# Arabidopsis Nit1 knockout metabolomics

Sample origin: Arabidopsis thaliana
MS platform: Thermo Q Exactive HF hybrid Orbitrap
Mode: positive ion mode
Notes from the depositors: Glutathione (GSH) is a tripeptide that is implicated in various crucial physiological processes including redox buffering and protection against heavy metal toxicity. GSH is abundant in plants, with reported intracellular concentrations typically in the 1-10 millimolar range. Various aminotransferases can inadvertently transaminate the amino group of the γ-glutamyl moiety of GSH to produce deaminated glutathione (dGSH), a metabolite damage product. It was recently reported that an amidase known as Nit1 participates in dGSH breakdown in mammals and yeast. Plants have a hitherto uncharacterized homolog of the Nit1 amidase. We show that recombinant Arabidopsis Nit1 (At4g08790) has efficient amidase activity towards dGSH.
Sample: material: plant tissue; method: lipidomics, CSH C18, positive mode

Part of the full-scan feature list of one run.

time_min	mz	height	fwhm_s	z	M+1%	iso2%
4.89	885.5497	7.6e5	4	1	72	-
4.89	183.1354	4.7e5	6	-	-	-
4.89	923.5186	4.4e5	3	1	83	-
4.89	424.2978	3.7e5	2	-	-	-
4.89	793.4981	3.6e5	3	-	-	-
4.89	183.1405	3.4e5	5	-	-	-
4.89	583.4155	3.2e5	7	-	-	-
4.90	967.5782	3.3e5	3	1	52	-
4.91	131.1626	1.4e6	21	-	-	-
4.91	214.0803	1.3e6	12	-	-	-
4.91	786.5734	9.3e5	3	1	58	-
4.91	765.6186	3.4e5	7	-	-	-
4.91	901.5481	6.8e5	3	1	57	-
4.91	279.1524	4.5e5	3	-	-	-
4.91	129.1024	3.5e5	10	-	-	-
4.92	794.5923	2.4e6	3	1	44	-
4.92	191.6365	6.6e5	3	-	-	-
4.92	793.5646	6.4e5	6	-	-	-
4.92	836.6386	5.1e5	3	1	54	-
4.92	784.5473	3.9e5	3	1	55	-
4.92	191.6419	3.9e5	3	-	-	-
4.92	787.4880	3.1e5	3	-	-	-
4.93	808.5939	3.6e6	3	1	47	20
4.93	232.1199	1.3e6	15	-	-	-
4.93	404.7783	8.5e5	4	2	63	-
4.93	144.3772	6.8e5	3	-	-	-
4.93	972.6630	4.4e5	3	1	60	-
4.93	813.5505	4.4e5	2	-	-	-
4.93	629.5148	4.1e5	2	-	-	-
4.93	144.3808	3.9e5	3	-	-	-
4.93	551.4240	3.5e5	3	-	-	-
4.93	1038.7250	3.2e5	1	-	-	-
4.94	744.5641	1.8e6	3	1	48	-
4.94	728.5247	9.2e5	3	-	-	-
4.94	904.5678	8.1e5	2	1	32	-
4.94	808.5501	7.7e5	3	1	53	-
4.94	885.4811	7.7e5	2	1	37	-
4.94	775.5338	3.5e5	2	-	-	-
4.95	466.5351	8.2e5	3	-	-	-
4.96	769.5666	2.1e6	4	2	65	-
4.96	1149.3447	7.7e5	3	-	-	-
4.98	764.3667	1.0e6	3	-	-	-
4.98	758.9307	7.0e5	4	-	-	-
4.99	593.5119	2.0e6	6	1	47	-
4.99	752.8751	1.9e6	4	-	-	-
4.99	764.3322	1.8e6	4	-	-	-
4.99	311.2586	1.5e6	3	-	-	-
4.99	233.6645	7.5e5	3	-	-	-
4.99	759.9436	4.6e5	4	-	-	-
4.99	758.1913	1.9e6	4	1	52	-
4.99	233.6576	1.5e6	3	-	-	-
4.99	125.0000	1.4e6	2	-	-	-
4.99	233.9088	5.8e5	3	-	-	-
5.00	690.5080	3.3e6	6	-	-	-
5.00	758.9692	1.2e6	4	-	-	-
5.01	887.4955	3.5e6	3	1	72	35
5.01	788.5462	3.2e6	3	1	34	-
5.01	339.2901	1.7e6	3	-	-	-
5.01	714.5066	8.2e5	5	-	-	-
5.02	782.5676	1.6e6	4	-	-	-
5.02	309.2429	1.2e6	2	-	-	-
5.03	573.4883	3.2e6	6	1	45	-
5.03	900.6334	2.2e6	2	1	59	-
5.03	939.5161	1.8e6	2	1	79	34
5.03	691.5112	1.3e6	6	-	-	-
5.03	192.8923	6.7e5	3	-	-	-
5.03	196.3995	2.6e6	4	-	-	-
5.03	808.5474	1.4e6	3	1	64	-
5.03	192.6412	1.2e6	3	-	-	-
5.03	192.6467	8.3e5	4	-	-	-
5.03	404.7784	7.3e5	2	-	-	-
5.04	795.5773	1.1e6	3	2	59	-
5.04	753.5521	8.0e5	3	-	-	-
5.04	778.5837	7.9e5	3	-	-	-
5.04	192.8971	3.3e5	3	-	-	-
5.04	784.2054	3.2e5	3	-	-	-
5.05	335.2584	2.5e6	4	1	21	-
5.05	383.3677	1.1e6	3	-	-	-
5.05	784.9871	7.3e5	3	-	-	-
5.05	754.5385	1.2e6	4	-	-	-
5.05	755.5435	1.1e6	3	-	-	-
5.05	779.5672	6.5e5	2	-	-	-
5.05	789.5986	4.6e5	3	-	-	-
5.05	807.0687	4.6e5	3	-	-	-
5.06	825.7489	5.2e5	2	-	-	-
5.07	792.5760	2.1e6	3	1	48	-
5.07	163.1331	2.0e6	86	-	-	-
5.07	603.5351	1.5e6	3	1	51	-
5.07	909.5400	1.3e6	2	1	72	-
5.08	926.5363	7.4e5	3	-	-	-
5.08	874.5588	3.2e5	1	-	-	-
5.08	212.0744	3.6e5	4	-	-	-
5.09	214.1007	1.3e6	3	-	-	-
5.09	301.1412	1.2e6	3	1	18	-
5.09	276.1993	3.7e5	2	-	-	-
5.10	824.6271	1.5e6	2	1	54	-
5.10	965.6187	1.3e6	3	1	56	17
5.10	324.2173	1.3e6	7	1	25	-
5.10	817.5235	1.1e6	3	1	65	-
5.10	906.5105	1.1e6	3	1	42	23
5.10	905.5072	1.1e6	4	-	-	-
5.10	187.0618	7.2e5	6	-	-	-
5.10	478.3900	6.0e5	4	-	-	-
5.10	308.2077	4.9e5	2	-	-	-
5.10	209.0810	4.2e5	4	-	-	-
5.10	200.3839	3.9e5	2	-	-	-
5.10	214.0803	1.2e6	4	-	-	-
5.10	258.0979	5.4e5	4	-	-	-
5.10	187.0577	4.8e5	3	-	-	-
5.10	413.2670	3.1e5	2	-	-	-
5.11	339.2898	1.3e6	3	1	27	-
5.11	586.4389	1.2e6	3	1	51	-
5.11	599.5040	1.2e6	5	1	40	-
5.11	832.5835	7.4e5	2	-	-	-
5.11	350.2545	6.9e5	7	-	-	-
5.11	199.1450	6.7e5	5	-	-	-
5.11	281.1654	6.6e5	4	-	-	-
5.11	823.6057	6.3e5	2	-	-	-
5.11	904.5665	4.6e5	3	-	-	-
5.11	199.1506	4.5e5	5	-	-	-
5.11	199.3961	3.5e5	4	-	-	-
5.11	413.8021	3.4e5	7	-	-	-
5.12	202.6468	6.2e5	3	-	-	-
5.12	924.2699	5.1e5	2	1	94	61
5.12	202.6524	3.7e5	5	-	-	-
5.13	716.1734	6.4e5	3	-	-	-
5.14	304.2079	5.4e5	4	-	-	-
5.14	179.6337	3.5e5	4	-	-	-
5.15	179.3782	2.6e6	4	-	-	-
5.15	179.3833	1.7e6	4	-	-	-
5.15	717.4518	1.6e6	3	-	-	-
5.15	233.1123	8.7e5	3	-	-	-
5.15	179.6290	6.2e5	3	-	-	-
5.16	732.5524	2.2e6	3	1	40	-
5.16	554.5155	1.5e6	3	1	31	-
5.16	803.6280	7.2e5	3	-	-	-
5.16	184.0736	1.0e6	2	-	-	-
5.17	214.1016	1.2e6	14	-	-	-
5.17	895.5233	6.6e5	3	-	-	-
5.18	196.3937	3.1e6	4	-	-	-
5.18	840.5877	2.4e6	3	1	45	15
5.18	196.3995	2.1e6	3	-	-	-
5.18	896.5253	1.0e6	2	-	-	-
5.18	196.6445	7.7e5	3	-	-	-
5.18	924.5211	5.3e5	2	-	-	-
5.18	569.4363	4.1e5	3	-	-	-
5.18	195.1576	4.0e5	4	-	-	-
5.18	922.6430	3.9e5	3	-	-	-
5.18	619.5302	3.3e6	3	1	38	11
5.18	304.2124	9.4e5	4	-	-	-
5.18	782.5711	8.5e5	3	-	-	-
5.18	757.5579	5.4e5	5	-	-	-
5.19	814.5604	2.1e6	3	1	48	17
5.19	335.2585	8.0e5	3	-	-	-
5.19	341.3056	7.1e5	3	-	-	-
5.19	981.5932	3.7e5	2	-	-	-
5.20	764.5230	1.9e6	2	-	-	-
5.20	601.5195	7.9e5	3	-	-	-
5.20	156.1133	7.4e5	5	-	-	-
5.20	643.5307	6.1e5	3	1	40	-
5.20	185.6314	5.3e5	3	-	-	-
5.20	185.6365	3.8e5	2	-	-	-
5.20	714.5078	3.6e5	2	-	-	-
5.20	240.1615	3.5e5	3	-	-	-
5.20	826.5974	3.5e5	6	-	-	-
5.20	827.5649	2.6e6	2	1	44	19
5.20	556.5308	2.0e6	2	1	41	-
5.20	644.5624	8.3e5	2	-	-	-
5.20	801.5498	7.6e5	2	1	38	-
5.20	580.4945	6.4e5	2	1	48	-
5.21	445.3681	2.2e6	4	1	31	-
5.21	478.3897	6.0e5	3	-	-	-
5.21	160.0230	5.4e5	16	-	-	-
5.22	214.1091	3.4e5	3	-	-	-
5.22	778.5962	4.1e5	3	-	-	-
5.22	214.1470	3.2e5	8	-	-	-
5.24	749.5348	1.5e6	5	1	44	-
5.24	907.4384	1.1e6	4	-	-	-
5.25	836.6371	8.0e5	3	1	50	-
5.25	986.6786	7.3e5	4	1	88	-
5.25	629.2256	6.2e5	5	1	48	-
5.25	517.4860	3.3e5	3	-	-	-
5.27	226.8766	3.3e6	5	2	37	-
5.27	227.1272	2.4e6	5	2	16	-
5.27	994.6286	2.4e6	4	1	77	44
5.27	226.8838	2.0e6	6	2	38	-
5.27	227.1344	1.5e6	6	2	15	-
5.27	909.4182	8.1e5	2	-	-	-
5.27	1008.6461	6.7e5	4	1	79	45
5.27	826.5949	5.2e5	4	1	25	-
5.27	142.0041	3.0e5	2	-	-	-
5.28	214.0344	3.6e5	4	-	-	-
5.29	921.5029	7.0e5	4	1	77	49
5.29	129.1024	4.7e5	10	-	-	-
5.29	905.5066	3.2e5	3	-	-	-
5.29	953.6175	3.2e6	3	1	56	22
5.29	948.6617	2.3e6	4	1	54	18
5.29	771.5162	1.3e6	2	-	-	-
5.29	191.0706	5.1e5	8	-	-	-
5.29	569.4354	4.7e5	3	1	55	-
